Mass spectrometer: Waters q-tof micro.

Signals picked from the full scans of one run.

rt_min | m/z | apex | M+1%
5.18 | 774.537 | 1.7e4 | 55
5.18 | 890.665 | 1.3e4 | 54
5.18 | 797.601 | 3.2e4 | -
5.20 | 740.559 | 2.0e4 | 52
5.20 | 782.572 | 1.7e4 | 46
5.20 | 766.574 | 1.6e4 | 52
5.20 | 758.573 | 3.6e4 | 46
5.20 | 812.617 | 2.5e5 | 50
5.20 | 834.601 | 2.1e4 | 48
5.21 | 728.560 | 5.2e4 | 47
5.21 | 676.528 | 1.8e4 | 42
5.22 | 702.544 | 3.3e5 | 42
5.22 | 732.557 | 1.1e5 | 44
5.22 | 724.526 | 2.8e4 | 44
5.22 | 810.630 | 1.5e4 | 58
5.24 | 589.481 | 1.6e4 | 53
5.24 | 794.600 | 1.8e4 | 50
5.26 | 780.590 | 2.5e4 | 50
5.26 | 784.598 | 1.5e4 | -
5.27 | 864.649 | 3.3e4 | 56
5.27 | 826.575 | 1.8e4 | -
5.27 | 798.632 | 4.6e4 | 41
5.27 | 754.574 | 3.8e4 | 50
5.27 | 836.615 | 2.9e4 | 47
5.28 | 734.605 | 3.9e4 | 45
5.28 | 822.620 | 2.0e4 | 51
5.29 | 766.576 | 1.6e4 | 50
5.29 | 796.587 | 3.8e5 | 48
5.29 | 818.569 | 2.4e4 | 47
5.29 | 655.567 | 1.3e4 | 43
5.31 | 814.633 | 6.4e5 | 50
5.31 | 817.643 | 1.7e4 | -
5.32 | 762.602 | 2.0e6 | 45
5.32 | 762.881 | 2.9e4 | -
5.32 | 784.584 | 5.4e4 | 48
5.32 | 826.631 | 1.7e4 | 54
5.34 | 811.672 | 1.3e4 | 58
5.34 | 770.570 | 1.4e5 | 48
5.34 | 788.903 | 7.9e4 | -
5.34 | 788.618 | 3.3e6 | 52
5.34 | 789.067 | 3.6e4 | -
5.34 | 792.556 | 1.3e4 | 43
5.35 | 810.599 | 1.2e5 | 48
5.37 | 826.575 | 1.8e4 | 52
5.37 | 778.576 | 2.6e4 | 53
5.37 | 878.591 | 1.3e4 | 48
5.38 | 824.652 | 4.4e4 | 49
5.38 | 798.637 | 1.6e5 | 50
5.38 | 836.614 | 4.2e4 | 50
5.38 | 820.621 | 1.7e4 | 48
5.39 | 734.606 | 7.4e4 | 46
5.39 | 840.649 | 8.3e4 | 55
5.39 | 822.627 | 3.1e4 | 60
5.40 | 548.541 | 7.3e4 | 41
5.40 | 862.631 | 1.2e4 | -
5.40 | 760.621 | 6.0e4 | 49
5.40 | 566.551 | 1.9e4 | 44
5.40 | 822.609 | 2.9e4 | -
5.40 | 588.534 | 2.7e4 | 41
5.43 | 780.592 | 3.9e4 | 49
5.43 | 823.609 | 1.6e4 | -
5.43 | 772.588 | 6.7e4 | 50
5.44 | 754.576 | 1.2e5 | 48
5.44 | 848.652 | 2.7e4 | 58
5.45 | 742.538 | 6.9e4 | 45
5.46 | 720.556 | 1.7e6 | 39
5.46 | 579.536 | 1.4e5 | 42
5.46 | 720.828 | 1.5e4 | -
5.47 | 811.669 | 1.4e4 | 53
5.48 | 867.669 | 2.0e4 | -
5.48 | 746.571 | 1.0e6 | 43
5.48 | 605.551 | 6.1e4 | 44
5.48 | 824.651 | 5.8e4 | 50
5.48 | 776.617 | 3.0e4 | 47
5.49 | 768.553 | 5.0e4 | 47
5.49 | 866.665 | 3.3e4 | -
5.49 | 475.415 | 2.4e4 | 31
5.49 | 548.505 | 1.2e4 | 42
5.50 | 804.594 | 1.9e4 | 51
5.52 | 798.630 | 5.2e4 | -
5.52 | 756.590 | 1.5e4 | 49
5.53 | 804.636 | 2.0e4 | 29
5.53 | 822.636 | 1.6e4 | 60
5.54 | 780.591 | 1.5e5 | 50
5.54 | 802.633 | 1.2e5 | 50
5.54 | 828.649 | 4.8e4 | 58
5.55 | 565.568 | 1.5e4 | 38
5.56 | 840.648 | 1.2e5 | 53
5.56 | 862.631 | 2.1e4 | 51
5.57 | 772.608 | 6.5e4 | 46
5.57 | 776.621 | 4.3e4 | 48
5.58 | 754.576 | 1.4e4 | 47
5.58 | 568.567 | 1.4e4 | 47
5.59 | 850.668 | 2.4e4 | 59
5.62 | 824.651 | 5.7e4 | 53
5.62 | 812.597 | 1.3e4 | 43
5.62 | 774.639 | 3.1e5 | 48
5.62 | 796.621 | 4.1e4 | 51
5.62 | 782.607 | 2.1e4 | 53
5.64 | 748.623 | 7.8e5 | 44
5.64 | 770.605 | 8.6e4 | 50
5.64 | 838.592 | 1.3e4 | 43
5.64 | 786.585 | 2.3e4 | 52
5.67 | 806.608 | 1.3e4 | 44
5.68 | 780.592 | 3.0e4 | 49
5.69 | 798.603 | 6.9e4 | 50
5.69 | 667.528 | 5.2e4 | 46
5.69 | 662.573 | 3.5e4 | 48
5.69 | 683.502 | 3.4e4 | 43
5.70 | 800.652 | 6.5e4 | 49
5.70 | 730.576 | 5.0e4 | 47
5.71 | 760.587 | 1.7e4 | 52
5.72 | 704.559 | 1.4e4 | 39
5.73 | 659.502 | 2.2e4 | 50
5.73 | 644.532 | 1.9e4 | -
5.73 | 603.536 | 1.3e4 | -
5.74 | 638.573 | 3.4e4 | 44
5.74 | 892.681 | 3.1e4 | 56
5.74 | 617.512 | 9.2e4 | 42
5.74 | 612.557 | 5.7e4 | 44
5.74 | 313.275 | 5.7e4 | 21
5.74 | 339.291 | 5.0e4 | 21
5.74 | 643.528 | 4.1e4 | -
5.74 | 633.486 | 3.9e4 | 44
5.74 | 577.520 | 3.7e4 | 42
5.74 | 591.497 | 2.9e4 | 39
5.74 | 551.504 | 1.6e4 | 43
5.74 | 640.586 | 1.3e4 | 38
5.76 | 972.737 | 1.2e4 | 63
5.77 | 816.649 | 3.0e5 | 50
5.77 | 838.631 | 4.3e4 | 52
5.77 | 826.669 | 3.4e4 | 53
5.77 | 732.589 | 1.3e4 | -
5.78 | 842.664 | 1.6e5 | 52
5.78 | 864.647 | 2.6e4 | 54
5.80 | 813.685 | 2.2e5 | 51
5.80 | 835.668 | 4.4e4 | 53
5.81 | 790.633 | 1.6e5 | 47
5.81 | 812.616 | 2.5e4 | -
5.81 | 868.680 | 3.4e4 | 58
5.85 | 642.580 | 2.4e4 | 46
5.85 | 658.554 | 1.3e4 | 47
5.85 | 602.588 | 2.8e4 | 47
5.85 | 787.669 | 2.3e4 | -
5.85 | 788.661 | 2.2e4 | 40
5.85 | 620.598 | 1.4e4 | 44
5.86 | 850.638 | 1.4e4 | 58
5.87 | 628.603 | 8.2e4 | 45
5.87 | 668.596 | 6.3e4 | 44
5.87 | 646.613 | 4.5e4 | 47
5.89 | 704.667 | 3.2e4 | 48
5.89 | 684.570 | 3.0e4 | 48
5.90 | 801.621 | 1.3e4 | -
5.90 | 576.572 | 2.6e4 | 42
5.90 | 616.565 | 1.7e4 | 45
5.91 | 800.618 | 2.6e4 | -
5.91 | 876.684 | 1.6e4 | 60
5.92 | 782.606 | 2.4e4 | 52
5.92 | 602.587 | 2.3e4 | 46
5.92 | 642.580 | 1.5e4 | 46
5.93 | 810.682 | 7.9e4 | 52
5.93 | 792.672 | 3.8e4 | 50
5.93 | 848.640 | 2.3e4 | 47
5.93 | 832.664 | 8.2e4 | 56
5.94 | 748.587 | 2.4e4 | 49
5.94 | 774.602 | 2.0e4 | 50
5.98 | 806.651 | 2.5e4 | 54
5.98 | 784.665 | 2.0e4 | 52
5.98 | 815.702 | 1.9e4 | 56
6.00 | 628.605 | 3.9e4 | 48
6.00 | 646.615 | 2.7e4 | 49
6.00 | 704.669 | 2.3e4 | 51
6.00 | 684.571 | 2.1e4 | 51
6.00 | 668.597 | 4.3e4 | 49
6.07 | 852.684 | 3.4e4 | 57
6.08 | 656.598 | 3.0e4 | 52
6.08 | 656.595 | 3.1e4 | 52
6.08 | 672.570 | 2.1e4 | 49
6.09 | 616.603 | 4.3e4 | 45
6.09 | 634.614 | 2.2e4 | 47
6.09 | 692.668 | 2.1e4 | 50
6.10 | 822.675 | 1.8e4 | 56
6.10 | 776.654 | 5.2e4 | 49
6.10 | 828.685 | 1.6e4 | 55
6.10 | 647.460 | 7.3e5 | 44
6.10 | 802.670 | 6.3e4 | 50
6.17 | 920.713 | 1.8e4 | 60
6.19 | 844.680 | 8.9e4 | 55
6.20 | 870.696 | 1.1e5 | 56
6.20 | 892.679 | 1.4e4 | -
6.21 | 645.544 | 3.0e4 | 47
6.21 | 661.518 | 2.2e4 | 44
6.21 | 896.712 | 2.0e4 | 62
6.21 | 619.527 | 1.8e4 | 40
6.21 | 640.589 | 1.6e4 | 45
6.21 | 635.502 | 1.4e4 | 35
6.21 | 894.696 | 1.2e4 | 53
6.25 | 818.666 | 2.3e6 | 49
6.25 | 840.647 | 2.0e5 | 52
6.25 | 818.956 | 3.8e4 | -
